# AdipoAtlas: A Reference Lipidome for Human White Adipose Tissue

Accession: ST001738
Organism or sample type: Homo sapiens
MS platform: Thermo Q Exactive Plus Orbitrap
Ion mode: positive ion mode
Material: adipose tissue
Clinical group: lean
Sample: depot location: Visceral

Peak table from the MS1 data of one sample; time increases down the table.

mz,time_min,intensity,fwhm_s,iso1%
508.376,9.40,5.4e5,17,-
468.357,9.41,2.0e6,10,-
446.376,9.41,1.0e6,10,41
664.115,9.41,7.3e5,15,-
382.382,9.41,6.1e5,5,-
445.367,9.41,5.7e5,11,-
103.956,9.42,1.6e6,45,-
464.410,9.42,6.5e5,8,-
159.011,9.43,1.1e6,103,-
214.085,9.43,7.5e5,7,-
492.441,9.44,1.2e6,9,-
223.133,9.45,6.0e5,2,-
469.365,9.46,2.3e6,9,36
214.084,9.46,1.2e6,8,-
345.300,9.46,1.0e6,9,30
362.326,9.46,9.0e5,9,28
663.781,9.46,6.8e5,12,-
459.344,9.47,1.8e6,13,29
485.339,9.47,1.3e6,10,35
177.055,9.48,1.3e6,10,-
367.282,9.48,1.2e6,9,-
432.368,9.48,7.2e5,9,26
649.774,9.51,6.5e5,10,-
226.951,9.51,2.0e6,86,5
480.426,9.54,6.1e5,8,31
159.030,9.55,7.0e5,10,-
288.922,9.56,1.5e6,76,-
634.430,9.56,1.3e6,13,-
114.092,9.57,1.2e6,30,-
649.105,9.57,8.9e5,16,123
223.133,9.57,2.6e6,9,-
118.065,9.57,2.0e6,2,-
270.279,9.57,1.4e6,9,15
214.095,9.57,1.0e6,17,-
220.934,9.57,1.0e6,32,-
435.347,9.57,9.7e5,9,-
141.000,9.58,3.8e6,24,-
634.764,9.60,1.3e6,15,65
214.084,9.60,1.1e6,10,-
216.923,9.61,6.4e5,84,-
356.909,9.64,5.4e5,75,-
379.318,9.64,7.5e5,9,-
284.295,9.65,4.8e6,14,20
619.754,9.66,1.7e6,13,103
605.748,9.71,9.9e5,15,-
177.055,9.73,1.3e6,12,-
214.084,9.73,1.0e6,14,-
605.079,9.74,2.0e6,15,88
590.738,9.75,1.9e6,13,-
118.065,9.76,2.1e6,17,-
214.095,9.77,9.5e5,19,-
876.588,9.79,6.5e5,15,105
590.404,9.80,2.1e6,15,-
431.313,9.82,1.9e6,9,-
328.321,9.82,1.4e6,10,21
503.370,9.82,9.3e5,21,36
214.084,9.83,1.2e6,8,-
101.079,9.83,6.0e5,89,-
177.055,9.83,1.2e6,7,-
591.072,9.83,1.2e6,15,-
337.271,9.83,7.0e5,8,17
401.341,9.84,2.2e6,10,29
575.728,9.85,1.9e6,15,97
854.575,9.85,1.0e6,16,94
453.295,9.85,8.6e5,10,28
436.399,9.87,7.2e5,10,27
102.092,9.90,3.1e6,50,-
855.578,9.90,5.5e5,15,-
223.133,9.92,7.7e5,10,18
410.301,9.94,5.5e5,10,-
832.562,9.95,1.5e6,15,90
561.053,9.95,1.3e6,15,94
103.956,9.96,1.4e6,24,-
214.095,9.96,1.0e6,6,-
561.722,9.96,5.8e5,11,-
339.287,9.97,2.8e6,9,19
363.287,9.97,8.1e5,9,27
105.954,9.98,7.6e5,397,-
223.096,9.98,6.8e5,47,-
810.549,10.00,2.1e6,16,41
177.055,10.01,1.3e6,9,-
546.378,10.02,6.0e5,16,94
811.050,10.03,1.7e6,16,20
121.966,10.03,7.4e5,3,-
141.000,10.05,4.3e6,43,-
365.302,10.05,2.2e6,8,24
159.011,10.06,1.1e6,26,-
436.317,10.07,8.4e5,9,-
121.966,10.08,6.3e5,5,-
789.539,10.09,8.9e5,16,15
566.407,10.10,4.7e6,9,-
102.092,10.10,2.4e6,4,-
283.205,10.10,7.7e5,9,43
114.092,10.12,1.1e6,12,-
567.410,10.13,9.7e5,8,-
482.360,10.14,4.8e6,11,-
909.783,10.14,3.4e6,7,67
534.374,10.14,2.5e6,10,32
788.536,10.14,2.1e6,16,85
223.096,10.14,6.9e5,15,-
199.189,10.15,1.6e6,27,-
766.522,10.16,2.3e6,16,83
149.023,10.17,2.4e6,19,-
118.065,10.17,2.2e6,7,-
151.075,10.18,1.0e6,4,16
483.364,10.19,1.3e6,10,16
435.347,10.19,8.8e5,9,27
389.197,10.20,9.8e5,15,26
492.383,10.20,9.5e5,10,-
193.086,10.21,4.6e6,9,12
501.355,10.21,2.9e6,12,35
450.357,10.21,1.8e6,9,35
102.092,10.21,3.0e6,3,-
125.986,10.22,1.2e6,7,-
149.023,10.23,5.1e6,4,-
524.431,10.23,1.2e6,11,-
312.317,10.23,8.6e5,10,-
400.378,10.24,1.4e6,9,-
395.214,10.24,1.2e6,12,24
392.373,10.25,8.5e5,9,-
214.084,10.26,1.2e6,17,-
745.011,10.27,1.8e6,16,-
121.966,10.27,7.6e5,12,-
422.360,10.27,6.8e5,10,37
332.292,10.27,1.4e6,8,22
745.513,10.27,7.7e5,15,-
214.095,10.28,1.1e6,33,-
396.383,10.30,9.5e5,9,27
436.342,10.31,4.6e6,9,27
551.424,10.31,2.4e6,8,40
279.159,10.31,2.1e6,12,18
744.509,10.31,2.0e6,17,-
722.998,10.31,1.4e6,16,-
114.092,10.31,1.1e6,4,-
167.034,10.31,7.2e5,5,-
223.096,10.33,7.1e5,11,-
722.496,10.34,1.8e6,14,41
199.189,10.34,1.4e6,4,-
429.240,10.35,2.3e6,8,26
214.084,10.36,1.2e6,5,-
118.065,10.37,2.3e6,12,-
114.092,10.39,1.1e6,4,-
567.420,10.40,5.2e6,8,41
700.985,10.40,1.1e6,16,50
487.357,10.40,9.3e5,8,36
469.346,10.40,8.8e5,8,43
429.315,10.40,7.4e5,8,31
102.092,10.41,2.9e6,4,-
214.084,10.42,1.2e6,10,-
159.030,10.42,8.0e5,23,-
102.092,10.44,3.4e6,9,-
700.483,10.44,1.4e6,18,-
565.404,10.44,1.4e6,9,-
566.411,10.44,1.1e6,7,-
159.030,10.49,7.0e5,3,-
678.972,10.50,7.8e5,17,-
214.084,10.53,1.6e6,5,-
678.470,10.53,1.0e6,18,-
199.189,10.54,1.5e6,16,-
416.373,10.56,9.9e5,11,22
393.297,10.57,2.3e6,11,-
401.341,10.57,1.3e6,11,31
419.313,10.57,6.7e5,12,30
388.342,10.58,1.1e6,12,26
214.085,10.58,1.1e6,7,-
102.092,10.59,1.9e6,2,-
397.331,10.59,6.6e5,12,-
141.000,10.61,3.9e6,15,-
656.959,10.61,5.8e5,19,43
102.092,10.62,2.2e6,3,-
118.065,10.65,2.2e6,9,-
214.084,10.65,1.1e6,12,-
374.282,10.66,1.5e6,10,26
359.311,10.66,1.1e6,9,13
656.457,10.66,7.8e5,16,-
456.368,10.66,5.4e5,10,24
319.299,10.67,9.4e5,10,-
358.308,10.68,4.4e6,10,-
381.384,10.69,1.3e6,10,26
214.095,10.70,1.1e6,11,-
634.444,10.73,5.5e5,13,81
403.357,10.73,5.4e5,10,-
102.092,10.74,3.4e6,10,-
118.065,10.74,2.1e6,6,-
223.096,10.76,8.0e5,24,-
435.347,10.78,6.3e5,22,28
325.310,10.79,2.4e6,8,21
342.336,10.79,2.1e6,9,-
159.030,10.79,7.8e5,21,-
214.084,10.79,1.3e6,5,-
214.084,10.82,1.5e6,3,-
397.271,10.82,6.3e5,10,-
343.340,10.82,5.5e5,9,-
118.065,10.83,2.2e6,13,-
214.095,10.85,1.0e6,18,-
673.124,10.85,5.4e5,15,-
423.347,10.85,1.4e6,10,33
214.085,10.86,1.1e6,5,-
331.320,10.86,5.6e5,10,24
348.347,10.87,1.1e6,10,23
